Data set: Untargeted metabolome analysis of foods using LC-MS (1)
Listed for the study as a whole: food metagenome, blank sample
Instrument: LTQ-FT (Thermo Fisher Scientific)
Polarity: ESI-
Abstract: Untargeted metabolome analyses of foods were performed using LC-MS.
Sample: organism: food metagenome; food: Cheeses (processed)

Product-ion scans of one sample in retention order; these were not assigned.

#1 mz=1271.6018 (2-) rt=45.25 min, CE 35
1187.8186 999
1247.8518 552
1249.5551 511
1250.1665 311
1240.8013 309
1172.5225 301
1165.7363 254
1256.7639 247
1169.9740 220
1225.8210 181
1253.7898 152
1234.5151 141
1178.8284 141
927.4860 131

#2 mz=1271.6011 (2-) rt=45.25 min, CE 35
1249.8409 999
1187.7991 915
1172.8193 469
1247.8978 444
1170.3601 411
1256.8771 366
1240.8853 278
1165.7993 255
1188.6274 221
1234.8722 215
1225.8416 207
1250.7009 201
1178.8505 168
1241.6185 165

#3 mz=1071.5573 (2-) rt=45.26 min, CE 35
1054.4939 999
1053.4772 549
1055.4634 291
828.2465 188
1036.6655 120
584.8581 119
1056.1600 111
585.6689 102
1226.1357 102
897.3323 100
993.5200 92
468.2719 89
491.6981 78
956.6820 77

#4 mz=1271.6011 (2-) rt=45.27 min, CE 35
1187.5708 999
1249.5792 712
1247.6058 434
1976.6942 377
1172.5410 362
1170.0854 302
1240.5371 269
1256.5923 224
1165.5125 211
1234.6842 184
1225.5432 159
1253.6069 158
1147.9292 155
1241.5443 150

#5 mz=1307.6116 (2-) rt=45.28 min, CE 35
1223.7870 999
1283.8420 295
1208.7517 252
1206.0361 201
1215.0817 165
1285.8014 149
1289.8433 127
1276.8452 103
1199.8228 86
1201.5234 81
1687.7054 67
1184.0157 60
1206.7544 56
1274.9109 53

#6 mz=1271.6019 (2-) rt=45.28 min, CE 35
1187.7799 999
1249.9409 703
1247.8154 461
1240.7393 276
1234.8940 251
1169.9567 225
1225.8240 223
1172.5500 222
1165.5791 173
1173.1605 170
1256.5737 169
1148.2444 114
1615.7023 112
1257.1844 109

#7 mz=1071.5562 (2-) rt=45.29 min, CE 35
1053.5537 999
1054.6257 571
1055.4480 501
933.7062 265
585.3914 215
468.1508 150
1036.7734 143
897.8300 112
584.5392 104
886.4009 89
679.4305 82
828.6816 77
968.8604 76
1028.7855 73

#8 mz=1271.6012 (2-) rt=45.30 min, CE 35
1187.8796 999
1250.2045 937
1172.8632 546
1256.9072 492
1247.9346 474
1170.2065 472
1249.5608 356
1166.1235 303
1240.8542 271
1234.9204 242
1225.8213 235
1253.8336 219
1178.8295 210
1188.6624 199

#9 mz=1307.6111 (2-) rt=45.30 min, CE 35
1223.5406 999
1283.6357 249
1208.5798 238
1205.9486 237
1285.6472 214
1214.7668 199
1289.7877 155
1201.5469 123
1276.5336 104
1687.6654 101
1199.5779 83
1292.5909 62
1090.5200 56
927.5645 55

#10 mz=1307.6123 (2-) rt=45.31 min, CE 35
1223.8113 999
1208.8055 251
1283.8287 227
1285.7451 217
1214.8608 188
1206.3447 166
1289.9135 119
1201.6963 110
1292.7373 109
1276.7239 101
1687.7203 72
1199.6318 72
1261.7715 49
1274.8026 48

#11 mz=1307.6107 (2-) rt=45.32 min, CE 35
1224.1835 999
1206.3743 307
1284.2283 305
1209.0005 304
1215.2164 282
1286.3322 207
1223.5455 194
1277.2302 154
1290.0367 138
1202.2391 133
1275.1980 109
1688.6678 81
1184.3752 80
1293.0298 80

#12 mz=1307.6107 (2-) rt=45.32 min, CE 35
1223.6017 999
1986.3397 694
1208.5627 276
1283.6691 265
1214.7435 202
1285.5409 195
1206.0575 191
1289.7797 129
1687.5992 121
1276.6665 83
1201.6553 79
1197.1440 61
1184.0994 56
1292.5763 53

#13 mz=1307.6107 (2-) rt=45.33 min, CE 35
1224.3998 999
1206.7732 236
1209.3633 222
1286.3875 179
1215.3822 171
1284.7371 171
1290.4990 135
1202.4409 94
1293.4084 87
1284.0000 82
1277.8167 74
1271.3796 56
1275.7749 53
1184.8027 44

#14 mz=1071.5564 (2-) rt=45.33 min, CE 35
1054.5597 999
1053.4967 907
1036.5349 226
1027.6648 202
942.7072 194
939.5402 186
1055.5092 180
828.7943 176
1035.2656 166
941.4833 155
812.7665 143
925.4668 133
1028.6140 125
776.7292 99

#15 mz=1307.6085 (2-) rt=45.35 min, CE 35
1223.7610 999
1208.8333 320
1206.2188 275
1283.8761 259
1285.7504 222
1292.8236 123
1215.2920 120
1289.9136 104
1276.7032 100
1687.7074 99
1199.9008 97
1214.5542 79
1201.6138 66
1197.4391 66

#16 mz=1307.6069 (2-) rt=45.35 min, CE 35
1224.2136 999
1223.6122 613
1206.3491 350
1284.2900 341
1214.8677 297
1209.2302 282
1286.2197 220
1290.0791 210
1208.5320 189
1276.9525 166
1283.5741 162
1285.5353 156
1200.1744 147
1292.8672 139

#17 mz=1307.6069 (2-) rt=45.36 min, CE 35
1223.5896 999
1206.0325 324
1208.6814 266
1285.5771 209
1283.6285 184
1214.7922 172
1687.7592 132
1276.6669 115
1201.5610 113
1289.6442 108
1292.7162 79
1199.5381 70
1524.6777 68
1090.5997 65

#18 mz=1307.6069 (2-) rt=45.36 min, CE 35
1224.0669 999
1224.7100 449
1209.2656 440
1284.3584 378
1206.8066 302
1285.9666 200
1293.3523 171
1215.7474 170
1290.3917 166
1286.6824 137
1215.0271 134
1277.7554 112
1201.9675 109
1277.0071 94

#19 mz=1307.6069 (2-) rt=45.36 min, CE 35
1224.7145 999
1284.7949 305
1207.1879 220
1209.5056 199
1286.6110 182
1216.2074 131
1277.8094 128
1215.4961 117
1293.8036 110
1202.4775 95
1989.9186 88
1291.1841 83
1290.5656 82
1210.1929 72

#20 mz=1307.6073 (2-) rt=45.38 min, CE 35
1223.9510 999
1284.2533 314
1208.9441 303
1285.9407 253
1206.7775 217
1224.6277 181
1215.0898 177
1290.1973 155
1277.1962 126
1201.9170 123
1283.6312 94
1206.0096 89
1293.2258 85
1215.8093 82

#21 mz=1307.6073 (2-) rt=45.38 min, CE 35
1224.3138 999
1284.3123 273
1209.2029 270
1286.3040 215
1215.3389 170
1206.5029 169
1290.3894 146
1293.2920 106
1202.4167 106
1200.2820 74
1277.8055 65
1207.2292 62
1688.7506 58
1275.3865 53

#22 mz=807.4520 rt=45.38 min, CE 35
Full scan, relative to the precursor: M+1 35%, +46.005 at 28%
790.4852 999
773.4578 525
789.7645 149
693.5714 128
765.4975 122
356.3013 61
642.4790 35
580.4392 35
756.5876 32
731.5762 29
748.5699 22
625.3880 21

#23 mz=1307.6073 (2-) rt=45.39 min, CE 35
1224.6740 999
1286.7657 210
1209.7922 209
1206.9392 200
1284.5676 198
1277.7842 126
1285.2708 113
1215.5360 110
1202.7682 105
1216.1665 98
1291.2334 84
1209.1637 76
1290.5588 74
1271.6974 67

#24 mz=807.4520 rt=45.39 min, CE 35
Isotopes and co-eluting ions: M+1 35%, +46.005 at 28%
790.4402 999
791.4920 424
773.4941 422
774.4813 231
693.5891 102
765.4492 101
356.3054 56
766.5714 55
694.6224 44
625.4162 29
580.4208 25
583.4082 21
642.4173 20

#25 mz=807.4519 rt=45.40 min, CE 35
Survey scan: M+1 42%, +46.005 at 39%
790.4525 999
773.4868 512
693.5852 132
765.6301 113
356.4191 58
756.4669 31
642.4009 30
580.4352 29
791.5450 26
731.4711 24

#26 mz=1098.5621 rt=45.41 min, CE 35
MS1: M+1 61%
983.5066 999
1080.5096 353
877.5596 148
869.4733 138
965.6123 133
721.4390 129
607.3812 66
477.4602 66
756.4584 44
836.5298 40
592.4261 25
659.3751 23

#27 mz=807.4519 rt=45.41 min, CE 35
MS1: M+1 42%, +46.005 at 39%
790.5430 999
773.4340 517
791.5577 490
774.5345 260
789.8536 118
693.4972 116
765.5191 108
694.5638 65
356.2473 60
766.6235 51
642.4630 34
580.4592 30
625.4574 27
748.6207 22

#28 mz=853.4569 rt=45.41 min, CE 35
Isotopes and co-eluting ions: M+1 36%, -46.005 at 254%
649.4344 999
650.4775 941
835.3495 729
773.4230 341
809.3268 268
672.4937 212
405.2566 195
808.3170 166
791.4597 125
671.4440 123
503.1359 106
446.3197 93
366.2365 84
836.5638 76

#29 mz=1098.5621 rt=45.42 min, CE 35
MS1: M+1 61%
983.5791 999
984.5153 575
1080.4595 311
1081.5081 239
869.5377 134
721.5219 130
877.5793 119
965.5140 108
607.4841 78
477.3104 68
870.6095 66
966.5507 61
722.5573 54
878.6086 48

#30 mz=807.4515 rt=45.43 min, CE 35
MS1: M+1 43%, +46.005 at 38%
790.3940 999
773.4859 492
693.5292 128
765.5248 99
356.4046 54
772.8301 33
731.5819 31
642.4725 31
580.4986 31
756.4914 30
748.5358 23
